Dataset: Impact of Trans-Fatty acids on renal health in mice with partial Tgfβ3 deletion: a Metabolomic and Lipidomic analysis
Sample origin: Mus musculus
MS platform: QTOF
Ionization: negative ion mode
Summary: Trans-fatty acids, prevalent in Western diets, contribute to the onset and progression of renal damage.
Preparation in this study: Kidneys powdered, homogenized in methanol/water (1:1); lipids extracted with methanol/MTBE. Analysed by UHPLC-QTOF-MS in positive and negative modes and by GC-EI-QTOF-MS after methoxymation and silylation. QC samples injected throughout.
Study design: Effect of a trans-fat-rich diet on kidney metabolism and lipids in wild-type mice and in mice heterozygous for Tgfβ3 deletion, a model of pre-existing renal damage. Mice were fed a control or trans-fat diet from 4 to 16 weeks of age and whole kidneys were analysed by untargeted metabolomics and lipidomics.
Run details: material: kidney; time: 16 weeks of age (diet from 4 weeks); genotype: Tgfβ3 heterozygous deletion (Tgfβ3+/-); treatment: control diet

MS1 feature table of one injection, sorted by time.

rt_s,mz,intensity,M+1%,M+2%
1033,742.523,1.2e3,-,-
1033,527.446,1.2e3,-,-
1034,741.510,2.3e3,-,-
1034,970.718,1.3e3,77,-
1034,896.640,1.1e3,-,-
1035,829.095,1.5e3,-,-
1035,848.655,1.4e3,-,-
1035,814.562,1.2e3,-,-
1036,760.434,1.7e3,49,-
1036,992.634,9.7e2,-,-
1037,770.464,1.8e3,44,-
1037,727.495,1.6e3,-,-
1037,397.227,1.1e3,-,-
1037,795.634,1.1e3,-,-
1038,685.562,1.5e3,-,-
1038,860.681,1.4e3,61,-
1038,844.548,1.2e3,-,-
1038,225.916,1.0e3,-,-
1039,1024.173,1.1e3,-,-
1040,924.648,3.4e3,-,-
1040,270.971,2.7e3,-,-
1041,862.585,1.9e3,-,-
1042,1337.865,1.3e3,90,-
1043,925.650,1.6e3,-,-
1043,172.867,9.6e2,-,-
1044,877.689,1.2e3,-,-
1044,162.839,1.1e3,-,-
1044,870.663,1.0e3,65,-
1045,956.609,2.6e3,63,-
1045,1027.127,1.0e3,-,-
1045,180.916,9.8e2,-,-
1045,201.896,9.7e2,-,-
1047,891.628,2.8e3,-,-
1047,521.992,1.3e3,-,-
1047,413.003,1.0e3,-,-
1048,854.671,3.7e3,-,-
1048,224.965,3.1e3,-,-
1048,1043.120,1.6e3,-,-
1048,969.100,1.1e3,65,-
1049,281.008,3.9e3,-,-
1049,858.663,3.8e3,-,-
1049,243.890,1.3e3,-,-
1049,670.029,1.1e3,-,-
1049,198.966,1.0e3,-,-
1050,355.029,4.0e3,-,-
1050,199.900,2.3e3,-,-
1050,681.058,1.6e3,-,-
1050,256.936,1.3e3,-,-
1050,301.932,1.1e3,-,-
1050,1039.151,1.0e3,-,-
1050,129.936,9.7e2,-,-
1051,1040.127,2.0e3,-,-
1051,328.957,1.8e3,-,-
1051,596.010,1.1e3,-,-
1051,1044.118,1.1e3,-,-
1051,812.661,1.0e3,-,-
1051,818.067,1.0e3,-,-
1051,1036.748,9.6e2,-,-
1052,681.578,2.4e3,-,-
1052,966.099,2.3e3,-,-
1052,654.560,2.1e3,63,52
1052,1026.129,1.3e3,-,-
1052,149.907,1.0e3,-,-
1053,753.477,3.8e3,49,-
1053,533.021,1.9e3,-,-
1053,732.576,1.8e3,-,-
1053,618.582,1.6e3,-,-
1053,460.001,1.6e3,-,-
1053,746.526,1.4e3,73,100
1053,1028.123,1.2e3,-,-
1053,734.553,1.0e3,-,-
1053,202.929,9.6e2,-,-
1054,166.866,1.4e3,-,-
1054,820.594,1.3e3,-,-
1054,947.175,9.6e2,-,-
1055,1023.178,1.3e3,-,-
1055,744.049,1.2e3,61,78
1055,356.030,1.1e3,-,-
1055,160.842,1.1e3,-,-
1055,256.932,1.1e3,-,-
1056,1037.155,2.0e3,-,-
1056,447.977,1.9e3,-,-
1056,968.101,1.9e3,-,-
1056,129.867,1.1e3,-,-
1056,958.679,1.0e3,-,-
1057,845.683,3.1e3,31,-
1057,329.030,1.4e3,-,-
1057,1054.147,1.3e3,-,-
1057,1100.142,1.0e3,-,-
1057,429.048,9.6e2,-,-
1058,1070.701,2.5e3,63,-
1059,684.614,3.7e3,54,-
1059,838.401,3.3e3,52,67
1059,844.479,1.8e3,47,-
1059,1035.737,1.6e3,-,-
1059,713.537,1.1e3,-,-
1060,858.458,3.2e3,53,-
1060,803.505,2.2e3,58,-
1060,340.985,1.0e3,-,-
1060,892.086,1.0e3,-,-
1062,815.530,1.3e3,-,-
1062,145.897,1.3e3,-,-
1064,652.588,1.5e3,-,-
1064,768.537,1.3e3,-,-
1064,737.592,1.2e3,-,-
1065,796.477,1.9e3,-,-
1065,281.987,1.4e3,-,-
1065,131.951,1.0e3,-,-
1066,1180.794,1.8e3,78,-
1066,786.448,1.7e3,61,51
1066,911.646,1.4e3,60,-
1066,846.559,1.3e3,-,-
1067,707.594,3.5e3,61,-
1067,760.571,1.1e3,-,-
1068,680.575,3.8e3,-,-
1068,758.591,2.7e3,58,-
1068,792.531,2.3e3,38,-
1068,682.582,1.9e3,-,-
1068,644.598,1.6e3,-,-
1068,150.010,1.0e3,-,-
1069,777.511,2.8e3,50,-
1069,772.542,2.4e3,74,-
1069,772.460,1.1e3,-,-
1069,787.526,1.0e3,-,-
1069,818.398,1.0e3,-,-
1069,900.949,9.6e2,-,-
1069,117.932,9.6e2,-,-
1070,689.535,1.6e3,59,-
1070,743.456,1.1e3,-,-
1071,753.507,1.9e3,52,-
1071,922.658,1.3e3,-,-
1071,679.506,1.0e3,-,-
1071,373.045,9.7e2,-,-
1072,978.591,1.3e3,-,-
1072,68.996,1.1e3,-,-
1072,848.508,1.0e3,-,-
1073,827.430,2.1e3,32,-
1074,816.399,4.0e3,45,-
1074,1035.619,1.6e3,60,-
1074,961.615,1.3e3,-,-
1074,121.030,9.6e2,-,-
1075,967.633,4.1e3,53,-
1076,710.630,3.6e3,51,-
1076,976.587,2.5e3,-,-
1076,792.610,2.4e3,-,-
1076,999.572,1.4e3,-,-
1076,910.644,1.1e3,-,-
1077,974.618,3.4e3,49,-
1077,863.684,2.0e3,-,-
1077,962.606,1.9e3,57,-
1077,1044.572,1.1e3,88,-
1079,780.584,2.1e3,47,-
1079,842.671,1.5e3,-,-
1079,846.626,1.2e3,-,-
1079,772.639,1.0e3,-,-
1080,977.588,2.7e3,-,-
1080,821.628,1.5e3,73,54
1080,864.685,1.2e3,-,-
1080,828.692,1.1e3,-,-
1080,288.936,9.7e2,-,-
1081,802.570,3.7e3,63,-
1081,1053.149,1.9e3,-,-
1082,771.637,2.1e3,-,-
1082,793.614,1.2e3,-,-
1083,772.582,1.7e3,62,-
1083,1086.728,1.2e3,59,-
1083,979.594,1.1e3,-,-
1084,884.631,1.3e3,-,-
1084,900.591,1.2e3,-,-
1084,129.936,1.0e3,-,-
1084,202.929,9.6e2,-,-
1085,1050.150,3.9e3,-,-
1086,99.945,1.3e3,-,-
1086,96.939,1.0e3,-,-
1087,846.559,1.0e3,-,-
1088,754.575,1.7e3,-,-
1088,846.620,9.7e2,-,-
1090,1051.151,3.6e3,93,-
1090,962.138,1.1e3,-,-
1092,252.997,1.7e3,-,-
1093,872.683,3.5e3,56,-
1093,894.084,1.0e3,-,-
1094,826.677,1.9e3,-,-
1094,835.625,1.3e3,-,-
1094,1023.182,1.1e3,-,-
1095,1041.125,1.7e3,-,-
1095,758.502,1.1e3,-,-
1096,786.458,1.1e3,-,-
1096,1053.693,9.9e2,-,-
1097,776.429,2.0e3,-,-
1097,766.401,1.7e3,40,66
1098,756.075,1.4e3,-,-
1098,767.492,1.2e3,-,-
1099,777.521,2.4e3,-,-
1099,1042.120,1.9e3,-,-
1099,1052.691,1.8e3,-,-
1099,1044.118,1.0e3,-,-
1101,818.415,2.1e3,48,-
1101,958.622,1.7e3,51,-
1101,829.446,1.0e3,-,-
